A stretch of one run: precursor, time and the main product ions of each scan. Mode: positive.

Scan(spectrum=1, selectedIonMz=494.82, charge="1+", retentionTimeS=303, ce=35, msms=[
    (453.81, 100),
    (470.91, 3),
    (471.56, 6)
])

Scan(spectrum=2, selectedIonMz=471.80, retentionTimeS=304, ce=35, msms=[
    (185.24, 14),
    (217.81, 38),
    (244.98, 28),
    (297.08, 15),
    (343.35, 13),
    (355.17, 11),
    (384.04, 16),
    (387.50, 12),
    (405.97, 68),
    (407.98, 17),
    (422.30, 21),
    (425.12, 20),
    (425.96, 37),
    (428.76, 15),
    (430.15, 100),
    (439.84, 18),
    (441.77, 15),
    (453.35, 27),
    (454.16, 36),
    (457.21, 20),
    (460.05, 13),
    (466.72, 22)
])

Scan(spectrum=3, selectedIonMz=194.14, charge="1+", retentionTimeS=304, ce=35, msms=[
    (58.02, 3),
    (97.98, 4),
    (116.77, 3),
    (117.98, 4),
    (124.39, 10),
    (135.07, 26),
    (138.05, 44),
    (144.07, 10),
    (147.89, 3),
    (150.07, 7),
    (151.93, 41),
    (152.93, 83),
    (156.59, 3),
    (163.44, 7),
    (164.15, 13),
    (165.55, 20),
    (173.02, 46),
    (176.04, 100),
    (177.10, 5),
    (178.28, 10),
    (179.14, 4),
    (194.41, 4)
])

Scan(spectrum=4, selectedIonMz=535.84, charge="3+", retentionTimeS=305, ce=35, msms=[
    (254.90, 3),
    (264.98, 3),
    (281.05, 40),
    (282.73, 3),
    (298.65, 3),
    (312.28, 6),
    (334.26, 3),
    (377.83, 13),
    (390.20, 6),
    (423.81, 15),
    (482.00, 4),
    (500.72, 3),
    (502.83, 16),
    (505.45, 3),
    (516.94, 4),
    (517.71, 4),
    (519.07, 100),
    (519.78, 4),
    (521.66, 3),
    (535.61, 4),
    (542.40, 4),
    (877.37, 3)
])

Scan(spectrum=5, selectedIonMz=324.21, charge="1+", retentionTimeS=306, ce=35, msms=[
    (212.13, 3),
    (268.12, 100)
])

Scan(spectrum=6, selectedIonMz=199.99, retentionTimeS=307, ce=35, msms=[
    (158.86, 100),
    (182.06, 3)
])

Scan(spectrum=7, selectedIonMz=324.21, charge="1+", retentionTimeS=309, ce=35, msms=[
    (212.11, 3),
    (268.11, 100)
])

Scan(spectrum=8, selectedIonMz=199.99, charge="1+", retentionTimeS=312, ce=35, msms=[
    (158.89, 100),
    (181.09, 2),
    (182.09, 3)
])

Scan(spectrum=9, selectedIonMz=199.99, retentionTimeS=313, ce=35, msms=[
    (158.86, 100),
    (181.04, 2),
    (182.08, 4)
])

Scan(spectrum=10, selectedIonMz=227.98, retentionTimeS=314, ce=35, msms=[
    (186.84, 100),
    (193.18, 2),
    (209.13, 4),
    (210.10, 6),
    (211.11, 2)
])

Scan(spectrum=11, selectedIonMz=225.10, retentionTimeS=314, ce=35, msms=[
    (80.91, 2),
    (94.67, 2),
    (104.84, 10),
    (109.12, 4),
    (123.02, 6),
    (127.11, 3),
    (134.98, 3),
    (147.15, 8),
    (149.05, 2),
    (163.06, 4),
    (165.07, 4),
    (179.02, 13),
    (181.21, 5),
    (183.21, 18),
    (183.99, 46),
    (188.98, 11),
    (192.91, 2),
    (197.04, 10),
    (205.13, 3),
    (207.01, 100),
    (208.02, 13),
    (209.12, 5)
])

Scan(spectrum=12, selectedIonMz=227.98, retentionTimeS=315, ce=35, msms=[
    (168.98, 2),
    (186.86, 100),
    (209.06, 4),
    (210.05, 6)
])

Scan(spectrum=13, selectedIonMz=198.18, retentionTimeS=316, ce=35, msms=[
    (66.97, 12),
    (68.98, 48),
    (72.04, 16),
    (79.04, 22),
    (81.01, 57),
    (82.98, 100),
    (85.98, 21),
    (93.04, 38),
    (95.01, 44),
    (96.96, 80),
    (100.07, 27),
    (106.97, 58),
    (111.04, 29),
    (113.97, 25),
    (121.07, 47),
    (125.03, 22),
    (128.07, 27),
    (135.11, 14),
    (155.99, 14),
    (156.92, 17),
    (163.23, 15),
    (180.07, 31)
])

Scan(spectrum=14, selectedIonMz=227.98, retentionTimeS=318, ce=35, msms=[
    (186.94, 100),
    (209.16, 3),
    (210.09, 3)
])

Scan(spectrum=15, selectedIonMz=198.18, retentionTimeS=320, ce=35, msms=[
    (68.98, 44),
    (71.96, 16),
    (78.96, 16),
    (81.01, 49),
    (82.92, 100),
    (86.03, 15),
    (93.00, 38),
    (95.05, 52),
    (96.91, 100),
    (100.03, 31),
    (107.06, 57),
    (111.01, 40),
    (114.06, 40),
    (121.06, 51),
    (124.19, 14),
    (125.06, 20),
    (128.14, 28),
    (134.99, 19),
    (156.07, 13),
    (156.94, 15),
    (163.14, 22),
    (180.13, 32)
])

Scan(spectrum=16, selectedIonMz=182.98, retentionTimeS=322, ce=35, msms=[
    (123.06, 3),
    (128.89, 2),
    (141.85, 100),
    (146.91, 14),
    (165.03, 26)
])

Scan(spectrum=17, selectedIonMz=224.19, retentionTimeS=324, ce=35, msms=[
    (165.16, 2),
    (178.04, 4),
    (182.90, 100),
    (200.84, 5),
    (206.25, 7),
    (207.04, 46),
    (207.98, 5)
])

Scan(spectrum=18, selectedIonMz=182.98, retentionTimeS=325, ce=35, msms=[
    (123.10, 3),
    (128.90, 2),
    (141.88, 100),
    (147.01, 13),
    (165.05, 22)
])

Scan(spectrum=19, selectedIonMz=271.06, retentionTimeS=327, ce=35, msms=[
    (121.16, 3),
    (144.94, 7),
    (152.98, 30),
    (154.02, 3),
    (170.05, 4),
    (197.10, 4),
    (203.05, 100),
    (211.07, 7),
    (211.88, 7),
    (214.37, 3),
    (215.13, 4),
    (224.87, 15),
    (227.03, 7),
    (229.07, 7),
    (229.96, 8),
    (234.26, 5),
    (235.16, 5),
    (242.02, 4),
    (243.05, 10),
    (252.18, 10),
    (253.19, 32),
    (271.13, 66)
])

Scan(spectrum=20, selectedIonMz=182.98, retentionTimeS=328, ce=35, msms=[
    (123.08, 3),
    (129.03, 2),
    (141.87, 100),
    (146.96, 12),
    (164.95, 24)
])

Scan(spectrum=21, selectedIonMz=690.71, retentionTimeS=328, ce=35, msms=[
    (626.90, 100),
    (644.81, 71)
])

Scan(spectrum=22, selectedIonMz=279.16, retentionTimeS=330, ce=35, msms=[
    (107.00, 3),
    (112.98, 2),
    (121.25, 2),
    (135.05, 2),
    (137.09, 3),
    (145.21, 3),
    (147.08, 4),
    (148.91, 27),
    (159.06, 2),
    (167.00, 22),
    (204.78, 100),
    (215.25, 3),
    (219.17, 4),
    (232.98, 8),
    (233.88, 4),
    (236.32, 4),
    (237.24, 7),
    (237.93, 13),
    (243.17, 3),
    (261.06, 26),
    (267.12, 2),
    (279.00, 4)
])

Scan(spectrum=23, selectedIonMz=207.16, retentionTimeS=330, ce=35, msms=[
    (68.93, 3),
    (88.90, 25),
    (101.08, 2),
    (111.03, 5),
    (119.09, 2),
    (129.02, 10),
    (133.06, 54),
    (137.06, 4),
    (145.00, 28),
    (147.03, 8),
    (149.09, 3),
    (151.08, 100),
    (160.51, 2),
    (161.12, 3),
    (165.19, 2),
    (166.02, 3),
    (176.22, 2),
    (179.05, 6),
    (186.32, 3),
    (189.10, 56)
])

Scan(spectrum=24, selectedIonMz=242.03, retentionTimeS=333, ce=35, msms=[
    (79.02, 7),
    (95.02, 6),
    (108.80, 7),
    (129.84, 7),
    (135.18, 8),
    (156.97, 6),
    (172.10, 11),
    (176.98, 6),
    (183.03, 5),
    (195.38, 20),
    (197.08, 10),
    (199.68, 13),
    (200.91, 100),
    (205.01, 15),
    (213.27, 8),
    (214.04, 15),
    (219.07, 6),
    (221.35, 18),
    (223.10, 38),
    (224.11, 66),
    (225.09, 17),
    (230.64, 7)
])

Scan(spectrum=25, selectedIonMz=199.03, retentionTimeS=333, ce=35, msms=[
    (66.87, 19),
    (68.89, 52),
    (70.99, 20),
    (71.99, 21),
    (78.97, 25),
    (80.97, 55),
    (82.91, 100),
    (85.96, 20),
    (92.99, 45),
    (95.00, 50),
    (97.03, 97),
    (99.85, 53),
    (106.93, 60),
    (110.97, 45),
    (113.96, 35),
    (121.03, 47),
    (125.12, 21),
    (128.13, 23),
    (157.94, 60),
    (163.14, 23),
    (180.20, 22),
    (181.07, 59)
])

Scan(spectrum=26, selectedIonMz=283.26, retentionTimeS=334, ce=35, msms=[
    (89.04, 11),
    (95.05, 11),
    (109.06, 12),
    (121.10, 8),
    (123.04, 10),
    (132.99, 22),
    (135.09, 13),
    (149.10, 8),
    (151.05, 6),
    (162.98, 5),
    (165.10, 7),
    (177.10, 21),
    (185.19, 7),
    (190.95, 6),
    (195.23, 6),
    (236.99, 45),
    (241.33, 21),
    (242.01, 33),
    (247.15, 36),
    (255.03, 17),
    (265.21, 100),
    (266.73, 14)
])

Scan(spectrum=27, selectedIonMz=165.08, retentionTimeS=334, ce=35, msms=[
    (68.86, 22),
    (81.02, 2),
    (98.91, 4),
    (111.02, 6),
    (128.88, 35),
    (137.02, 3),
    (146.93, 100)
])

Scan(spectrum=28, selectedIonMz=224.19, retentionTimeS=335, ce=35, msms=[
    (164.02, 3),
    (164.85, 3),
    (177.98, 5),
    (180.01, 5),
    (182.96, 100),
    (200.82, 5),
    (206.01, 7),
    (207.16, 68),
    (208.04, 5)
])

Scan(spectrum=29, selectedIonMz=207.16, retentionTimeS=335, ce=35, msms=[
    (68.95, 2),
    (88.89, 19),
    (100.96, 3),
    (119.02, 2),
    (128.95, 5),
    (133.08, 43),
    (145.01, 27),
    (146.98, 9),
    (151.08, 100),
    (161.01, 4),
    (163.00, 3),
    (176.19, 4),
    (178.99, 4),
    (189.04, 48)
])

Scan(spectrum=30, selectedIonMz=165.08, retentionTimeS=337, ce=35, msms=[
    (68.95, 20),
    (81.03, 2),
    (98.94, 3),
    (110.96, 6),
    (129.03, 36),
    (137.10, 3),
    (146.93, 100)
])

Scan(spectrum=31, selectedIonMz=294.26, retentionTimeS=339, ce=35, msms=[
    (173.11, 3),
    (235.14, 2),
    (248.43, 13),
    (249.13, 100),
    (252.80, 5),
    (276.08, 5)
])

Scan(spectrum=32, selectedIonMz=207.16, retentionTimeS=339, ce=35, msms=[
    (88.98, 19),
    (118.91, 2),
    (123.09, 2),
    (128.93, 10),
    (133.05, 51),
    (145.01, 32),
    (147.04, 8),
    (151.06, 100),
    (161.00, 6),
    (163.00, 2),
    (165.12, 3),
    (176.04, 4),
    (179.10, 4),
    (188.94, 52)
])

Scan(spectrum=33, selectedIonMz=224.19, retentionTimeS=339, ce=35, msms=[
    (165.10, 2),
    (178.02, 5),
    (182.95, 100),
    (200.82, 4),
    (206.14, 6),
    (207.07, 55),
    (208.13, 5)
])

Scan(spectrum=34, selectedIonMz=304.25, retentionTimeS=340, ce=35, msms=[
    (177.22, 6),
    (199.11, 4),
    (203.01, 4),
    (207.14, 3),
    (223.10, 3),
    (240.76, 2),
    (242.22, 4),
    (244.28, 3),
    (244.99, 3),
    (256.25, 3),
    (258.05, 16),
    (259.00, 20),
    (260.16, 6),
    (262.84, 100),
    (263.96, 25),
    (268.95, 3),
    (276.06, 5),
    (280.72, 11),
    (281.65, 2),
    (286.05, 41),
    (286.91, 47),
    (292.17, 4)
])

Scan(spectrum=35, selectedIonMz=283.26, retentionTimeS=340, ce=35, msms=[
    (89.00, 10),
    (95.00, 14),
    (96.95, 10),
    (109.11, 11),
    (121.01, 5),
    (123.03, 6),
    (132.96, 12),
    (135.07, 14),
    (149.08, 11),
    (163.07, 6),
    (165.10, 5),
    (177.08, 20),
    (213.06, 10),
    (225.18, 9),
    (227.08, 5),
    (237.06, 40),
    (241.34, 11),
    (241.99, 24),
    (247.28, 24),
    (255.03, 5),
    (265.19, 100),
    (267.04, 6)
])

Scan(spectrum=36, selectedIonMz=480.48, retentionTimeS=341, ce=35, msms=[
    (236.92, 12),
    (283.63, 11),
    (330.97, 11),
    (344.13, 11),
    (382.09, 9),
    (407.52, 10),
    (420.81, 30),
    (434.74, 31),
    (438.98, 15),
    (445.83, 29),
    (448.70, 16),
    (451.96, 19),
    (459.57, 36),
    (461.87, 38),
    (462.56, 78),
    (463.18, 100)
])

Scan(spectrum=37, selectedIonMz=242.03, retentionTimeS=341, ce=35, msms=[
    (109.13, 8),
    (122.99, 8),
    (127.99, 15),
    (135.10, 12),
    (168.13, 14),
    (171.14, 12),
    (179.70, 10),
    (181.27, 9),
    (196.21, 22),
    (197.45, 9),
    (198.57, 25),
    (200.33, 44),
    (201.01, 100),
    (205.01, 10),
    (206.30, 13),
    (210.15, 8),
    (214.00, 32),
    (222.29, 11),
    (223.06, 29),
    (224.10, 68),
    (225.09, 37),
    (232.40, 10)
])

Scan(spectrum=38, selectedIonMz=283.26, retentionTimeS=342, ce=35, msms=[
    (89.03, 9),
    (94.98, 16),
    (109.09, 17),
    (123.14, 10),
    (133.04, 23),
    (135.16, 7),
    (137.11, 7),
    (149.16, 9),
    (151.19, 6),
    (163.08, 7),
    (177.16, 21),
    (179.11, 5),
    (213.22, 7),
    (237.06, 40),
    (239.24, 10),
    (241.21, 14),
    (242.02, 22),
    (247.24, 29),
    (255.01, 8),
    (265.20, 100),
    (267.11, 7),
    (268.23, 5)
])

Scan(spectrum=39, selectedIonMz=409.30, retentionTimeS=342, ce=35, msms=[
    (137.12, 16),
    (241.33, 15),
    (253.51, 20),
    (279.11, 23),
    (288.11, 30),
    (290.02, 17),
    (313.25, 18),
    (317.17, 20),
    (318.58, 32),
    (334.00, 14),
    (349.87, 17),
    (363.06, 16),
    (365.04, 35),
    (367.42, 36),
    (368.16, 74),
    (372.90, 32),
    (373.55, 53),
    (378.76, 18),
    (380.88, 29),
    (388.25, 21),
    (391.26, 100),
    (393.11, 16)
])

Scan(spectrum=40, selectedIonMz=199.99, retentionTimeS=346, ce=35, msms=[
    (158.89, 100),
    (182.04, 2)
])

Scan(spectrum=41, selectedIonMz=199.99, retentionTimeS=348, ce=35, msms=[
    (158.91, 100)
])

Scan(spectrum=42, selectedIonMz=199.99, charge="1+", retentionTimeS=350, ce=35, msms=[
    (158.84, 100),
    (182.10, 2)
])

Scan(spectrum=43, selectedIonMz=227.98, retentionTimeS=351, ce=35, msms=[
    (186.97, 100),
    (209.00, 6),
    (210.07, 6)
])

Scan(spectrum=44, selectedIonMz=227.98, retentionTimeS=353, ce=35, msms=[
    (186.93, 100),
    (193.21, 2),
    (209.07, 4),
    (210.04, 4)
])

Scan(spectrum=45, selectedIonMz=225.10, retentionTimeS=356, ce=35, msms=[
    (94.95, 3),
    (100.12, 4),
    (105.03, 15),
    (109.00, 3),
    (110.79, 3),
    (146.87, 12),
    (151.13, 3),
    (155.16, 5),
    (161.00, 4),
    (165.11, 11),
    (167.16, 6),
    (169.11, 4),
    (179.01, 16),
    (183.73, 74),
    (189.19, 16),
    (192.98, 5),
    (197.03, 12),
    (204.89, 4),
    (207.04, 100),
    (208.16, 20),
    (209.02, 18),
    (213.20, 6)
])

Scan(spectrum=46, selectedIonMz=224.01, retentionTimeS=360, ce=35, msms=[
    (151.91, 3),
    (152.99, 4),
    (165.02, 3),
    (177.12, 3),
    (178.03, 4),
    (179.75, 3),
    (182.95, 100),
    (195.25, 3),
    (200.92, 5),
    (205.39, 6),
    (206.23, 7),
    (207.06, 32),
    (208.04, 4)
])

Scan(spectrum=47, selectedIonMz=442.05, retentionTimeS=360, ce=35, msms=[
    (159.09, 19),
    (162.93, 22),
    (173.74, 26),
    (243.08, 25),
    (248.10, 29),
    (258.16, 49),
    (271.10, 47),
    (273.99, 18),
    (279.13, 37),
    (301.38, 25),
    (314.13, 17),
    (340.42, 21),
    (341.42, 18),
    (353.29, 21),
    (383.29, 24),
    (400.99, 100),
    (414.45, 18),
    (421.08, 28),
    (423.03, 20),
    (424.46, 30),
    (425.14, 20),
    (441.81, 23)
])

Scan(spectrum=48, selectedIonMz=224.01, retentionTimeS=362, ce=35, msms=[
    (152.02, 4),
    (177.98, 3),
    (182.95, 100),
    (196.17, 3),
    (200.67, 6),
    (205.29, 2),
    (206.27, 8),
    (207.07, 24),
    (208.06, 6)
])

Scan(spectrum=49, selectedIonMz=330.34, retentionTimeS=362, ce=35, msms=[
    (102.01, 4),
    (105.97, 6),
    (253.93, 2),
    (284.46, 3),
    (285.62, 2),
    (286.35, 7),
    (287.36, 3),
    (288.98, 5),
    (312.31, 100),
    (313.32, 6)
])

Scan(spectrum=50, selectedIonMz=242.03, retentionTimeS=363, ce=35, msms=[
    (92.56, 5),
    (116.79, 5),
    (122.86, 8),
    (125.30, 10),
    (149.18, 7),
    (156.98, 7),
    (162.96, 6),
    (164.06, 6),
    (170.43, 8),
    (171.78, 8),
    (181.49, 7),
    (182.93, 14),
    (195.79, 23),
    (200.34, 30),
    (200.97, 100),
    (205.34, 13),
    (206.21, 5),
    (213.30, 7),
    (214.08, 15),
    (221.00, 12),
    (223.31, 34),
    (224.13, 44)
])

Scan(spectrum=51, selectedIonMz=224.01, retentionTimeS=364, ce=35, msms=[
    (153.12, 2),
    (163.23, 2),
    (164.78, 4),
    (177.98, 2),
    (182.95, 100),
    (200.81, 5),
    (205.33, 2),
    (206.19, 6),
    (207.07, 33),
    (208.08, 5)
])

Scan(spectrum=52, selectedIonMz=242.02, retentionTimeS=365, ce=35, msms=[
    (99.99, 11),
    (137.43, 8),
    (139.11, 9),
    (171.05, 14),
    (172.26, 7),
    (173.88, 11),
    (182.10, 14),
    (192.98, 8),
    (195.19, 7),
    (196.25, 18),
    (198.80, 15),
    (200.42, 31),
    (201.11, 69),
    (205.08, 11),
    (206.00, 17),
    (214.12, 46),
    (223.18, 100),
    (224.17, 92),
    (225.15, 14),
    (226.31, 7),
    (230.88, 7),
    (237.37, 11)
])

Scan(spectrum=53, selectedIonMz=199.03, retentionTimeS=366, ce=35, msms=[
    (67.02, 24),
    (68.93, 59),
    (71.99, 24),
    (80.97, 53),
    (82.31, 19),
    (83.04, 88),
    (86.02, 24),
    (92.98, 55),
    (95.00, 53),
    (97.04, 100),
    (100.05, 50),
    (106.98, 55),
    (110.15, 16),
    (111.07, 43),
    (113.96, 30),
    (120.97, 73),
    (125.13, 25),
    (128.11, 24),
    (156.07, 19),
    (157.98, 55),
    (163.13, 21),
    (181.12, 81)
])

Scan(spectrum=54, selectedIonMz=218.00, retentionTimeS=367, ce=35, msms=[
    (117.06, 3),
    (128.82, 3),
    (147.00, 3),
    (155.06, 7),
    (156.97, 5),
    (158.06, 5),
    (171.00, 6),
    (172.01, 62),
    (173.15, 10),
    (173.95, 11),
    (175.09, 8),
    (176.89, 94),
    (181.04, 3),
    (189.08, 9),
    (190.02, 9),
    (195.06, 9),
    (197.25, 8),
    (199.24, 26),
    (199.99, 100),
    (201.00, 14),
    (202.03, 61),
    (203.12, 19)
])

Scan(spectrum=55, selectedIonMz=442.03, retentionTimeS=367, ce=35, msms=[
    (276.28, 13),
    (282.90, 21),
    (287.30, 13),
    (310.25, 13),
    (316.35, 15),
    (328.49, 23),
    (368.29, 27),
    (381.47, 11),
    (396.06, 34),
    (399.28, 27),
    (400.62, 24),
    (407.31, 23),
    (423.47, 100),
    (424.64, 59)
])

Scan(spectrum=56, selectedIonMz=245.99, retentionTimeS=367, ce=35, msms=[
    (128.99, 3),
    (161.03, 5),
    (165.92, 3),
    (170.94, 4),
    (172.00, 4),
    (172.76, 4),
    (185.14, 10),
    (185.97, 7),
    (189.15, 11),
    (199.07, 9),
    (200.09, 4),
    (200.92, 4),
    (201.99, 4),
    (203.09, 20),
    (204.93, 100),
    (216.28, 4),
    (217.15, 11),
    (218.17, 7),
    (223.04, 6),
    (227.15, 30),
    (228.04, 39),
    (229.06, 28)
])

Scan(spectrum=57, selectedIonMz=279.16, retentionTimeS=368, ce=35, msms=[
    (94.83, 4),
    (148.98, 23),
    (167.06, 13),
    (177.27, 2),
    (193.30, 3),
    (195.17, 4),
    (201.03, 3),
    (204.02, 2),
    (204.78, 100),
    (219.28, 3),
    (221.07, 5),
    (222.95, 3),
    (233.00, 7),
    (235.04, 4),
    (237.27, 6),
    (242.97, 2),
    (250.99, 8),
    (252.25, 2),
    (261.12, 19)
])

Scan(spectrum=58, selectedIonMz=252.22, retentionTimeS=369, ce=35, msms=[
    (89.97, 3),
    (123.31, 2),
    (138.06, 3),
    (142.14, 3),
    (150.95, 10),
    (171.89, 4),
    (176.04, 2),
    (178.13, 3),
    (187.92, 2),
    (191.21, 3),
    (192.10, 4),
    (193.02, 4),
    (194.03, 2),
    (207.08, 100),
    (210.35, 8),
    (210.97, 38),
    (216.19, 4),
    (224.17, 12),
    (228.84, 3),
    (234.05, 22),
    (242.73, 3)
])

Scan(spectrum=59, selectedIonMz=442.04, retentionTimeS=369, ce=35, msms=[
    (128.87, 7),
    (132.79, 13),
    (165.08, 10),
    (235.21, 36),
    (236.20, 19),
    (257.22, 11),
    (274.48, 12),
    (296.35, 20),
    (307.33, 24),
    (315.40, 44),
    (339.25, 15),
    (340.49, 9),
    (353.13, 9),
    (368.12, 20),
    (385.76, 23),
    (395.58, 22),
    (400.81, 100),
    (421.26, 81),
    (423.90, 8),
    (424.50, 24)
])

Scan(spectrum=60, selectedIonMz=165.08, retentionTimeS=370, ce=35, msms=[
    (68.96, 19),
    (98.98, 4),
    (110.95, 5),
    (122.92, 2),
    (129.02, 32),
    (136.93, 4),
    (146.99, 100)
])

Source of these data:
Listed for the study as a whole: Petroselinum crispum, blank sample
MS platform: LTQ-FT (Thermo Fisher Scientific)
Sample: treatment: greenhouse grown, 15N labeled; cultivar: Paramount; tissue: shoot; organism: Petroselinum crispum
Dataset: LC-MS analysis of parsley
